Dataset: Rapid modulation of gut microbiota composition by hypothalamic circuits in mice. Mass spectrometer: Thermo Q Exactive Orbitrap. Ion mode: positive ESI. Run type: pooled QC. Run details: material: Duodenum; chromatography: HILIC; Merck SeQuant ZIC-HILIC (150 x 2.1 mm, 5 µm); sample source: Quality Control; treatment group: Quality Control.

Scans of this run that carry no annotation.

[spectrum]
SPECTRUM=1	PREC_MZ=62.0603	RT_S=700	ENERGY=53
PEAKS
Mz 57.4517 Int 7
Mz 62.0603 Int 100

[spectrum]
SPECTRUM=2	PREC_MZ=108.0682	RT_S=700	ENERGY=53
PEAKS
Mz 56.8504 Int 77
Mz 62.9999 Int 100
Mz 65.7168 Int 71
Mz 97.7560 Int 83
Mz 100.7535 Int 83
Mz 104.9853 Int 77

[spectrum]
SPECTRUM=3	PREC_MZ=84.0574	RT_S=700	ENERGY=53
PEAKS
Mz 53.9157 Int 48
Mz 56.0498 Int 100

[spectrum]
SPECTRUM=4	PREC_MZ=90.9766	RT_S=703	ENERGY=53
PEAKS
Mz 50.0155 Int 17
Mz 59.9964 Int 19
Mz 73.0841 Int 100

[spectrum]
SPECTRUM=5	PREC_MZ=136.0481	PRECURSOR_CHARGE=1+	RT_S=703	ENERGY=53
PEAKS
Mz 56.9233 Int 33
Mz 65.0385 Int 33
Mz 89.0911 Int 42
Mz 91.0543 Int 47
Mz 92.0238 Int 40
Mz 116.9204 Int 37
Mz 119.0353 Int 100
Mz 121.8358 Int 41

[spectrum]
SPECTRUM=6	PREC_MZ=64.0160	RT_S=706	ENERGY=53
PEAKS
Mz 51.8924 Int 100

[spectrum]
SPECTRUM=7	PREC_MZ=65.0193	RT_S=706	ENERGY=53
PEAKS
Mz 62.6216 Int 100

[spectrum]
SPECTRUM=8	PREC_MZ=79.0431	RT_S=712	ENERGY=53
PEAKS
Mz 52.0186 Int 100
Mz 70.4867 Int 5
Mz 79.0428 Int 27

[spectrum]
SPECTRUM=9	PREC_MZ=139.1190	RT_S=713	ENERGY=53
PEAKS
Mz 61.0648 Int 4
Mz 74.0866 Int 12
Mz 85.9349 Int 3
Mz 92.0020 Int 5
Mz 92.1103 Int 100
Mz 126.9506 Int 4
Mz 135.0354 Int 4

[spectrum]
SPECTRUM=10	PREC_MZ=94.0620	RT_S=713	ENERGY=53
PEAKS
Mz 52.0185 Int 100
Mz 53.0264 Int 49
Mz 90.0808 Int 57

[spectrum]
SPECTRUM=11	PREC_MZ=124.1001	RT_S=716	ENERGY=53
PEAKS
Mz 51.0260 Int 4
Mz 59.0680 Int 39
Mz 77.0913 Int 100
Mz 82.9294 Int 6
Mz 120.9893 Int 6

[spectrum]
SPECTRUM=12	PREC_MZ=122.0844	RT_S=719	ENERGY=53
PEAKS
Mz 75.0757 Int 100
Mz 105.0700 Int 4
Mz 122.0849 Int 17

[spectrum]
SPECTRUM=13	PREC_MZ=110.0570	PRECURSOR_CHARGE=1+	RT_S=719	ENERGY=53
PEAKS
Mz 63.0484 Int 100
Mz 69.0448 Int 3
Mz 92.0044 Int 2
Mz 92.0166 Int 3
Mz 92.0464 Int 15
Mz 110.0599 Int 10

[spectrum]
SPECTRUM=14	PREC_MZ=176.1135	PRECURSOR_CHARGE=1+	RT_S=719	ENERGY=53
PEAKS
Mz 66.9140 Int 2
Mz 85.0744 Int 4
Mz 98.0781 Int 5
Mz 100.0939 Int 3
Mz 101.0696 Int 7
Mz 111.0811 Int 33
Mz 129.1047 Int 100
Mz 176.1136 Int 5

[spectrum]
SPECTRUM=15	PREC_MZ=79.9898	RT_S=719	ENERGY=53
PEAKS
Mz 51.0756 Int 90
Mz 51.4119 Int 91
Mz 69.9208 Int 91
Mz 77.9438 Int 100

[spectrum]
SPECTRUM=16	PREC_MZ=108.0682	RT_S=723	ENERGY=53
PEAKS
Mz 60.0445 Int 86
Mz 63.0001 Int 73
Mz 67.0415 Int 100
Mz 92.0040 Int 100

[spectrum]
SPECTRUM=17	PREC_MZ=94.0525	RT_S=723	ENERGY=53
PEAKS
Mz 52.0186 Int 100
Mz 52.9881 Int 43
Mz 73.5892 Int 44
Mz 81.6919 Int 46

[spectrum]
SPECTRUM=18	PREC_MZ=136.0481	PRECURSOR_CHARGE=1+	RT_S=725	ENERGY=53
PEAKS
Mz 57.9326 Int 40
Mz 65.9549 Int 39
Mz 93.9477 Int 38
Mz 109.0505 Int 40
Mz 119.0351 Int 100

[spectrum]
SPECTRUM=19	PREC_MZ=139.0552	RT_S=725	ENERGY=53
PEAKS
Mz 61.0649 Int 3
Mz 74.0866 Int 9
Mz 77.0275 Int 32
Mz 81.0339 Int 3
Mz 92.0022 Int 3
Mz 92.0464 Int 18
Mz 92.1103 Int 100
Mz 98.0600 Int 3
Mz 121.0399 Int 2
Mz 122.0681 Int 3

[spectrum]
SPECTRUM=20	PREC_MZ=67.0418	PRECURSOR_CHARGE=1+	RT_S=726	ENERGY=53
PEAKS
Mz 53.7403 Int 91
Mz 57.3892 Int 79
Mz 59.1542 Int 89
Mz 62.0955 Int 100

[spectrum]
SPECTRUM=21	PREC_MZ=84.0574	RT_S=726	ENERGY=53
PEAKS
Mz 53.9756 Int 55
Mz 56.0497 Int 100
Mz 67.0221 Int 59

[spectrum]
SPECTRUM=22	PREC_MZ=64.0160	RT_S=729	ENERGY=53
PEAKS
Mz 50.1857 Int 38
Mz 51.0759 Int 34
Mz 54.3588 Int 38
Mz 64.0183 Int 100

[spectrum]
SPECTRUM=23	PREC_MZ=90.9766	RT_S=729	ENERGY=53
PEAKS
Mz 50.0154 Int 30
Mz 56.0927 Int 17
Mz 57.3170 Int 25
Mz 60.5629 Int 18
Mz 73.0842 Int 100

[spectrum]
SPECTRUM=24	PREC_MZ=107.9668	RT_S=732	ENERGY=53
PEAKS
Mz 51.3711 Int 76
Mz 60.2799 Int 98
Mz 64.0527 Int 100
Mz 96.1593 Int 87

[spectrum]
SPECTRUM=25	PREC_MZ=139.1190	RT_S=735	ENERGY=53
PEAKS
Mz 74.0866 Int 11
Mz 77.0275 Int 43
Mz 92.0464 Int 32
Mz 92.1103 Int 100

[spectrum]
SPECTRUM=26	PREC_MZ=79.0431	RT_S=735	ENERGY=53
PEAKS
Mz 52.0186 Int 100
Mz 52.9006 Int 4
Mz 53.7380 Int 4
Mz 53.8780 Int 5
Mz 64.5513 Int 5
Mz 69.3414 Int 5
Mz 79.0421 Int 11

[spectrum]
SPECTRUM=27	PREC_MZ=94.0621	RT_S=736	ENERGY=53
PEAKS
Mz 50.1873 Int 53
Mz 51.1351 Int 49
Mz 51.4853 Int 65
Mz 52.0186 Int 100
Mz 86.7046 Int 75
Mz 90.8578 Int 63
Mz 91.0338 Int 59

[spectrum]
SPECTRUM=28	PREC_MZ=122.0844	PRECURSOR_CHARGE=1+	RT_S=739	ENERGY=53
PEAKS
Mz 59.0679 Int 39
Mz 60.0677 Int 5
Mz 61.0646 Int 7
Mz 77.0914 Int 100

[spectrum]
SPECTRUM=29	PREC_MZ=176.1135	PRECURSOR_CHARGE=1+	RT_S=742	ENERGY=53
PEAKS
Mz 57.0523 Int 3
Mz 61.0259 Int 3
Mz 70.0437 Int 3
Mz 98.0777 Int 6
Mz 101.0695 Int 9
Mz 109.8484 Int 3
Mz 111.0811 Int 33
Mz 129.1047 Int 100
Mz 176.1135 Int 6

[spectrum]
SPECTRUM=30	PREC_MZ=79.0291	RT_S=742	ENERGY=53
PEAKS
Mz 52.0186 Int 100
Mz 79.0292 Int 9
